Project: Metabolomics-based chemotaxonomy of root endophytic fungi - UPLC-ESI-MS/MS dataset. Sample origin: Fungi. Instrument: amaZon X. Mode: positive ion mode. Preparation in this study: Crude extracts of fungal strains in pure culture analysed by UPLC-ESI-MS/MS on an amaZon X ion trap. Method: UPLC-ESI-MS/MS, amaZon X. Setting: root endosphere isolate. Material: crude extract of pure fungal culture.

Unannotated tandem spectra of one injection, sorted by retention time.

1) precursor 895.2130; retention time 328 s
380.178 121
398.078 356
399.126 367
474.808 145
671.991 119
700.180 131
703.116 141
706.386 339
707.369 222
708.432 252
734.403 988
734.576 184
735.372 934
736.439 394
748.278 422
748.465 363
749.398 673
750.190 299
750.431 393
817.395 175
821.397 172
834.358 675
834.548 441
835.459 999
846.093 135
863.960 160
878.353 182
893.330 131

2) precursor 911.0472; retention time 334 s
398.165 338
399.178 236
426.010 67
426.885 40
748.445 846
748.642 70
749.430 999
750.372 191
750.549 80
751.436 109
764.423 733
764.637 73
765.451 954
766.493 263
767.399 59
819.429 44
835.397 43
850.448 358
851.436 233
851.748 58
852.471 178

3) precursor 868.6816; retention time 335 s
254.897 300
377.085 256
381.710 370
382.803 440
395.147 287
397.939 218
411.116 204
415.094 442
559.171 380
578.272 259
619.303 225
710.622 230
721.400 773
722.177 424
722.503 206
725.741 356
743.928 382
769.210 390
776.867 273
782.403 206
809.493 250
835.062 292
837.515 312
839.366 320
849.381 999
850.337 480
850.609 691
851.452 437

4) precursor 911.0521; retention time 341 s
381.058 156
398.158 276
399.032 219
604.209 81
672.414 135
733.959 146
748.471 220
749.408 197
751.334 103
759.178 89
763.323 89
764.408 999
765.455 359
766.489 386
767.343 196
835.461 234
836.491 100
850.385 148
850.627 146
851.479 218
852.547 103
864.943 109
874.022 84
881.091 85
893.309 133
893.950 148
908.428 101
909.496 96

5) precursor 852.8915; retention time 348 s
378.150 49
380.137 135
382.084 41
398.077 411
398.195 60
399.153 70
534.824 108
650.209 74
672.185 41
688.335 83
689.178 40
689.742 50
689.939 62
706.428 915
707.430 999
708.388 356
714.352 99
727.584 94
739.991 51
762.085 69
796.259 92
796.486 103
796.828 80
818.772 41
819.992 45
823.147 73
833.903 47
839.897 45

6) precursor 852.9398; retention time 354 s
381.084 34
385.899 41
391.115 42
398.141 133
399.122 184
400.055 62
435.866 66
507.932 71
528.241 117
562.365 32
581.209 80
630.053 38
669.616 77
686.867 33
687.678 34
689.832 33
706.298 865
706.552 116
707.374 999
708.401 297
709.407 58
736.929 60
744.241 147
764.148 36
787.220 122
833.367 79
834.950 74
835.615 38

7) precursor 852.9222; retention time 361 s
387.928 57
398.138 406
399.138 150
406.084 61
467.242 120
539.240 56
546.896 48
547.617 76
560.288 144
561.115 49
561.371 59
586.929 53
599.053 57
608.928 49
616.990 54
690.013 106
690.772 53
706.397 999
707.166 145
707.415 611
708.526 170
718.178 47
737.928 58
739.146 48
790.085 49
816.018 76
833.086 63
834.193 122

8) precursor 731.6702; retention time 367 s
272.928 11
327.710 14
448.685 12
490.990 28
491.309 17
493.208 32
499.021 14
509.083 65
510.172 17
536.053 25
601.245 26
642.834 10
671.248 999
672.298 342
673.344 118
684.928 29
687.023 14
700.022 22
713.022 15

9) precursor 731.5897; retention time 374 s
309.834 66
342.896 213
352.990 146
385.928 42
390.916 61
493.084 69
498.427 28
509.131 84
511.116 59
515.991 100
542.053 37
550.897 39
569.242 24
570.275 89
586.241 194
595.022 116
631.085 112
648.081 36
652.114 40
671.261 999
671.714 108
672.282 186
680.896 25
685.021 55
700.022 84
711.241 82
713.084 283
715.018 178

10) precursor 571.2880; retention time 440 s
294.866 43
339.930 24
425.996 71
483.772 40
495.928 59
496.825 52
510.854 398
511.148 65
511.764 95
512.809 155
523.018 10
524.833 20
527.834 37
528.122 26
538.899 270
539.840 36
540.781 112
541.042 14
541.804 85
555.020 21
555.881 999
556.897 679
558.016 40

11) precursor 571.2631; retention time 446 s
281.865 64
413.866 53
479.083 23
495.802 37
505.080 15
506.802 46
509.991 120
510.834 50
511.771 86
520.739 37
521.146 42
522.931 88
523.095 11
524.980 167
525.927 52
538.022 185
538.756 501
540.147 77
552.940 419
553.711 83
553.991 175
554.878 970
555.194 34
555.932 999
556.942 197

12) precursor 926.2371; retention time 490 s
277.060 12
281.172 12
294.947 15
329.163 12
364.999 12
387.237 11
405.139 20
578.260 12
593.313 17
594.303 12
596.349 12
620.241 12
653.341 48
773.492 22
774.526 28
829.585 34
830.575 22
831.513 13
832.611 16
847.595 999
847.899 24
848.563 197
849.594 69
850.611 20
865.592 199
866.557 153
867.606 27
911.460 13

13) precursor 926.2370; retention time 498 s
262.991 62
275.053 98
510.928 71
595.209 72
645.272 65
651.334 62
736.459 109
781.233 104
788.803 90
797.022 107
804.462 156
811.586 76
814.616 83
830.491 130
847.536 999
847.825 94
848.476 287
849.416 115
859.210 145
865.467 314
865.734 140
866.573 244
867.459 100
877.272 78
878.990 67
881.554 62
900.771 87
907.399 135

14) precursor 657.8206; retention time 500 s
231.992 992
260.021 359
297.053 386
302.054 350
325.178 626
380.163 172
425.990 507
462.941 145
473.022 211
479.893 102
495.150 615
502.990 586
509.116 427
511.261 610
525.241 597
527.114 129
528.079 79
543.801 163
572.112 79
613.116 563
623.180 149
625.177 152
625.928 320
626.990 290
639.255 940
640.303 999
641.521 242
656.085 300

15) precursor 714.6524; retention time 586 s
286.989 28
300.866 111
326.172 999
327.201 319
399.866 73
408.928 75
448.869 42
465.022 109
481.115 65
515.303 40
526.147 56
533.155 32
552.139 94
553.272 41
568.084 33
571.241 110
575.444 82
641.270 32
643.179 46
653.240 25
657.990 65
675.929 47
684.182 31
692.669 131
695.320 65
695.877 25
696.366 22
697.180 36

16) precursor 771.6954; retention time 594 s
286.985 68
287.948 68
288.834 61
346.976 109
391.965 89
418.984 150
434.898 72
435.210 89
478.966 94
491.160 110
507.085 332
508.156 63
509.108 105
523.099 317
525.131 76
552.175 85
642.209 60
645.239 112
646.223 87
685.265 999
685.614 75
686.341 639
687.124 65
688.345 83
688.952 60
700.410 96
727.023 96
753.332 85

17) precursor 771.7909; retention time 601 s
243.115 129
272.990 80
307.022 92
360.897 99
374.964 204
434.991 138
441.178 244
481.116 223
508.029 206
551.115 124
552.084 202
581.303 82
598.553 128
601.208 75
609.210 102
642.303 103
671.371 80
685.377 198
686.272 93
687.272 277
690.373 999
691.086 194
692.146 96
699.404 183
701.616 216
735.584 141
752.959 246
755.459 79

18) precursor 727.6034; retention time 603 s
254.960 26
256.960 25
396.147 45
407.022 24
435.995 46
452.991 58
463.011 124
463.959 40
465.864 23
470.116 41
472.072 130
601.284 89
603.115 71
640.991 24
641.256 110
642.218 112
642.506 34
644.271 30
645.292 999
645.439 189
646.320 471
648.272 59
664.490 28
667.235 26
683.391 51
685.241 25
691.365 31
710.404 30

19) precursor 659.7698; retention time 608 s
214.005 46
231.993 329
283.026 103
301.037 48
303.123 377
304.105 89
341.146 62
359.150 161
377.160 167
400.156 64
410.196 35
428.107 179
429.172 71
450.918 51
495.147 80
496.118 46
513.200 160
514.217 61
615.409 36
623.381 39
624.118 44
624.395 59
625.204 37
631.355 32
641.373 260
642.303 999
643.371 223
644.294 49

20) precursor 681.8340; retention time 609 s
276.981 55
305.945 63
331.888 68
332.954 40
348.899 71
349.964 59
405.028 155
405.981 43
465.217 35
467.097 46
491.240 38
493.226 51
494.173 38
534.299 161
535.206 607
536.231 205
553.246 790
554.277 268
555.270 91
566.275 76
594.284 86
620.315 72
636.328 999
637.319 473
638.314 137
664.333 854
665.355 360
666.342 119

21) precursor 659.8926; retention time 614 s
214.066 106
215.030 66
232.004 594
282.952 136
303.114 847
304.201 83
341.130 98
359.157 178
360.127 52
377.113 112
384.115 67
402.114 136
412.086 66
428.139 247
429.121 121
430.112 293
450.978 67
495.220 71
496.253 59
513.212 155
514.215 57
531.212 76
624.264 93
626.400 72
641.406 353
642.299 999
643.327 444
644.346 342

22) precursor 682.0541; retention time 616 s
304.937 62
305.900 59
332.040 54
404.951 55
407.020 92
424.107 114
425.140 79
534.321 95
535.199 231
536.216 209
537.292 296
538.262 82
553.275 469
554.268 96
555.213 546
555.451 73
556.270 118
566.330 47
620.339 56
636.311 660
637.311 284
638.354 999
639.317 278
664.273 558
664.481 50
665.350 223
666.313 492
667.337 166

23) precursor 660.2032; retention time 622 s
214.847 103
231.979 309
232.971 129
268.054 86
303.171 533
304.093 161
323.397 90
359.018 149
359.174 81
377.051 155
378.016 88
402.162 77
428.099 157
464.241 78
497.152 130
513.411 85
514.374 77
520.337 83
584.264 210
624.498 95
639.778 89
639.981 156
640.175 242
640.492 150
641.344 794
642.311 999
643.372 467
644.333 363

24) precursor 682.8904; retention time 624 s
254.959 129
273.053 133
341.240 153
350.889 159
362.010 139
404.835 175
406.975 162
422.022 118
424.334 169
535.193 328
537.257 389
539.167 523
541.295 183
553.229 446
554.203 313
555.228 735
556.309 128
568.303 110
636.318 735
637.208 342
637.506 136
638.342 396
639.316 666
647.678 119
664.299 999
666.394 933
666.710 472
667.424 307

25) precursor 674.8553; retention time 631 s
229.035 61
246.996 676
298.015 120
303.159 628
304.117 98
341.161 102
359.163 256
377.150 178
400.131 114
410.109 107
428.091 395
429.148 100
466.034 73
495.204 172
496.144 53
502.258 63
513.235 483
514.187 162
515.230 99
520.229 214
521.271 62
628.329 115
630.331 92
638.343 138
639.306 58
656.344 999
657.328 319
658.328 134

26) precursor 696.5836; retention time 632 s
276.967 36
278.950 25
292.013 38
337.930 33
363.912 63
364.923 64
365.979 33
399.109 49
400.149 20
419.982 88
422.044 48
423.115 29
424.082 26
450.077 28
466.260 24
467.223 26
468.160 21
535.229 150
536.278 51
537.268 31
553.244 999
554.246 316
555.243 326
581.255 62
609.265 23
650.308 52
668.408 50
678.394 26

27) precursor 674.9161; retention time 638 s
228.861 130
246.970 999
298.016 104
303.092 648
304.051 260
335.835 110
359.103 246
377.118 181
402.217 108
411.936 96
428.112 204
466.022 95
467.937 127
495.140 114
502.237 149
513.203 866
514.152 254
515.213 343
520.224 130
521.241 112
553.152 136
572.173 143
638.397 99
639.251 136
656.357 928
657.076 135
657.371 236
658.358 384

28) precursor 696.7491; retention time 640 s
281.959 74
285.897 70
292.011 68
310.115 70
313.991 106
348.209 134
397.991 117
402.053 98
421.992 71
424.101 249
452.004 107
491.553 115
535.124 89
536.255 401
553.212 999
554.187 399
554.702 87
555.155 260
555.373 240
556.410 172
559.240 70
609.414 95
614.118 135
615.023 242
677.179 134
677.484 226
679.211 79
680.613 482

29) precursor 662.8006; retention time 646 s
224.020 167
260.021 499
282.928 636
286.179 504
302.022 566
326.022 557
365.084 297
376.895 140
377.242 530
384.177 240
402.958 169
404.897 739
410.928 525
430.084 239
481.020 999
495.272 735
496.177 169
502.147 516
515.070 118
525.271 216
567.315 243
588.397 619
599.522 459
626.428 440
644.209 354
644.368 361
645.739 392
646.335 280

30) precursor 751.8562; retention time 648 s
277.989 224
285.865 215
292.146 234
299.116 431
319.991 417
322.928 411
325.959 489
374.022 378
429.178 654
440.178 268
462.959 309
470.365 562
523.209 523
525.053 858
553.397 310
569.146 418
570.559 291
590.450 320
669.833 198
706.084 437
708.271 197
711.218 268
732.445 475
733.117 311
733.712 262
735.165 999
735.408 381
749.043 485

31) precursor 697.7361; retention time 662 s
252.053 113
269.003 203
292.991 144
342.959 97
349.003 184
375.084 136
405.057 148
406.085 179
409.085 178
411.960 233
417.930 124
420.866 174
429.022 102
430.092 197
435.050 999
435.900 213
441.866 261
453.198 339
454.011 244
554.180 182
555.148 355
667.316 494
670.439 91
674.959 130
679.360 174
680.490 448
680.732 166
681.631 916

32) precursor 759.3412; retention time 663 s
264.955 371
375.835 477
379.928 399
393.083 375
399.235 300
404.928 395
424.289 419
432.899 370
435.079 999
436.086 311
439.460 418
445.428 429
453.154 749
507.366 284
563.246 445
617.303 471
676.398 282
679.191 563
679.386 363
680.246 566
698.897 282
724.345 363
726.272 541
729.272 283
740.650 552
741.086 511
741.405 282
744.460 300

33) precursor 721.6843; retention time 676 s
251.022 94
260.897 96
262.928 166
295.968 269
308.990 123
344.834 121
369.241 164
449.150 309
458.088 188
476.991 136
525.059 999
526.087 111
563.303 144
563.494 167
579.478 96
612.366 145
637.085 141
637.865 136
638.865 127
641.334 237
668.241 122
675.320 164
677.366 109
702.336 96
704.358 122
704.546 167
705.241 141
720.153 130

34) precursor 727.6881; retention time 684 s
284.981 20
285.988 12
446.945 153
448.071 37
449.003 11
709.270 999
710.256 354
710.684 15
711.312 68

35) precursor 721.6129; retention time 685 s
263.021 317
325.897 300
344.865 420
357.272 399
376.178 499
412.741 319
421.866 658
423.053 408
430.054 626
441.084 464
458.209 334
464.116 304
465.198 378
465.993 368
481.243 576
525.073 807
528.928 464
532.116 650
539.054 374
552.366 408
555.148 375
575.209 434
639.096 462
640.920 387
655.647 393
685.181 329
702.318 999
703.694 669

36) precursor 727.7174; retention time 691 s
233.084 128
348.053 35
386.147 104
443.084 51
445.145 25
446.958 109
447.123 46
449.116 26
474.116 29
484.365 41
513.866 38
528.070 44
641.304 41
644.370 96
645.305 176
647.181 28
647.587 28
654.398 53
656.272 50
665.152 107
681.897 76
683.656 77
708.507 49
709.198 999
709.963 81
710.320 684
711.335 214
712.554 95

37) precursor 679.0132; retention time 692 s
266.115 24
309.022 26
367.959 25
377.073 32
390.837 35
399.087 34
406.054 27
409.087 37
422.991 20
444.030 38
450.148 29
461.004 175
462.006 92
462.664 34
463.089 36
525.241 28
549.460 22
565.148 32
578.992 29
597.189 193
598.203 413
599.154 145
617.428 22
619.087 30
620.054 24
636.366 23
662.750 24
677.392 999

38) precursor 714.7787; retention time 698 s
309.992 27
311.050 12
313.172 22
314.085 11
366.031 30
366.994 11
384.960 16
402.991 13
403.659 11
440.041 17
622.235 31
623.365 17
624.314 15
638.544 11
640.375 534
641.379 253
642.445 16
666.408 33
667.248 21
668.339 11
694.459 36
694.814 24
695.335 28
695.612 57
696.373 999
696.935 98
697.344 363

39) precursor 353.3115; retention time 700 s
157.022 999
202.053 713

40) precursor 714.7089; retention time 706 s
220.964 61
307.991 56
332.960 55
374.927 61
433.089 141
435.175 64
436.210 55
437.140 72
455.102 80
459.085 64
478.184 66
478.897 70
487.178 70
575.478 101
623.147 81
639.460 66
640.282 336
640.473 143
641.334 369
667.129 88
670.772 60
694.692 106
695.041 86
695.853 105
696.292 999
697.311 502
697.612 120
698.753 85

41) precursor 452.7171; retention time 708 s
184.157 80
185.960 19
310.261 168
312.169 999
313.245 549
314.093 24
314.378 87
354.991 12
405.272 82
409.116 26
423.136 15
424.147 16
435.052 30

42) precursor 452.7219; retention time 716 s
172.177 26
180.928 158
184.203 79
187.021 75
244.146 95
310.334 43
311.082 27
312.220 999
313.063 149
313.214 58
374.930 96
393.147 77
403.303 112
407.183 81
433.022 36
435.177 36

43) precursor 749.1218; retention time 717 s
271.116 150
319.116 221
337.079 266
414.991 164
463.930 158
465.098 174
466.103 239
467.261 301
468.179 270
491.222 610
493.203 287
577.366 158
612.186 320
665.226 251
665.434 173
665.901 303
666.172 210
668.585 352
687.116 185
687.387 177
689.428 201
703.680 180
704.456 287
709.335 999
729.402 187
730.409 187
731.325 159
732.478 207

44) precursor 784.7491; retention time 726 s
399.053 244
435.143 440
449.084 378
455.865 285
475.084 311
501.224 999
510.241 405
516.078 301
527.277 241
528.334 215
542.053 231
596.241 206
621.816 329
625.366 285
701.205 252
703.191 598
705.464 201
711.522 291
720.553 315
722.495 293
728.741 237
738.985 228
740.461 315
748.678 418
765.230 593
767.301 310
768.272 265
769.740 239

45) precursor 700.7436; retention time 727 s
247.189 24
264.084 11
282.139 29
307.865 17
322.084 17
382.116 10
425.149 12
442.191 26
460.147 29
472.091 25
599.180 25
601.366 21
601.625 13
619.095 52
645.397 13
646.928 26
647.399 22
647.621 21
664.178 11
664.601 124
665.436 32
666.682 27
681.652 140
682.572 999
683.009 29
683.658 519
684.603 161
689.622 36

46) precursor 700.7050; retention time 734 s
226.897 28
282.061 29
283.012 34
288.240 26
367.147 21
400.079 24
402.147 21
424.177 64
527.272 30
546.272 21
611.335 28
619.243 17
619.990 28
634.508 35
646.562 35
647.536 24
663.543 29
664.597 140
665.548 49
670.428 24
680.963 31
681.171 23
681.683 127
682.630 999
683.534 313
683.876 36
684.485 59
684.785 26

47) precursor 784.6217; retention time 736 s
291.147 226
301.081 195
310.073 321
371.134 188
403.022 333
487.208 221
489.104 231
500.241 186
501.236 999
502.235 249
503.265 264
504.165 334
510.252 272
526.227 215
527.280 605
528.330 329
529.239 257
531.228 224
599.483 317
604.237 236
625.371 328
650.116 216
661.584 225
663.334 229
712.241 207
715.584 196
754.536 229
765.447 328

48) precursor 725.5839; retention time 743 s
251.013 45
263.082 25
304.941 38
352.209 26
377.127 42
405.066 81
417.053 68
418.113 44
423.051 62
424.232 36
435.086 999
436.107 320
453.112 601
453.658 40
454.097 158
641.872 39
671.424 25
676.981 37
677.424 24
689.474 70
690.393 30
694.993 34
695.377 92
706.316 39
707.064 105
707.395 87
708.342 27
723.647 39

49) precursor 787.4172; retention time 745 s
251.030 33
277.049 66
305.068 32
377.043 52
393.116 54
399.031 53
405.076 37
409.120 150
410.096 67
417.017 62
423.215 52
435.112 999
435.799 30
436.143 239
453.096 327
454.041 63
531.261 59
533.135 45
671.374 35
688.727 35
689.407 168
690.047 39
690.475 45
705.269 50
706.216 35
706.492 59
707.425 646
708.340 297

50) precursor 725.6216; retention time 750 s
265.012 34
277.056 21
303.100 22
341.068 27
348.039 22
392.911 21
405.104 91
406.078 25
417.146 136
418.120 57
423.060 73
435.108 999
436.112 290
453.107 486
454.092 119
659.439 27
676.812 37
679.449 21
689.360 35
690.443 23
695.321 45
695.509 36
696.266 28
706.362 35
706.570 23
707.169 86
707.549 107
708.673 42

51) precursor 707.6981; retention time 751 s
265.049 44
277.060 45
295.035 47
315.227 64
375.008 62
377.106 53
389.158 45
393.111 49
399.072 239
400.191 37
405.135 140
417.092 634
418.064 237
418.247 55
423.116 38
435.082 999
435.727 46
436.091 295
453.152 226
454.140 59
551.213 46
631.402 53
632.417 83
671.478 116
672.503 56
689.376 885
689.954 43
690.365 170
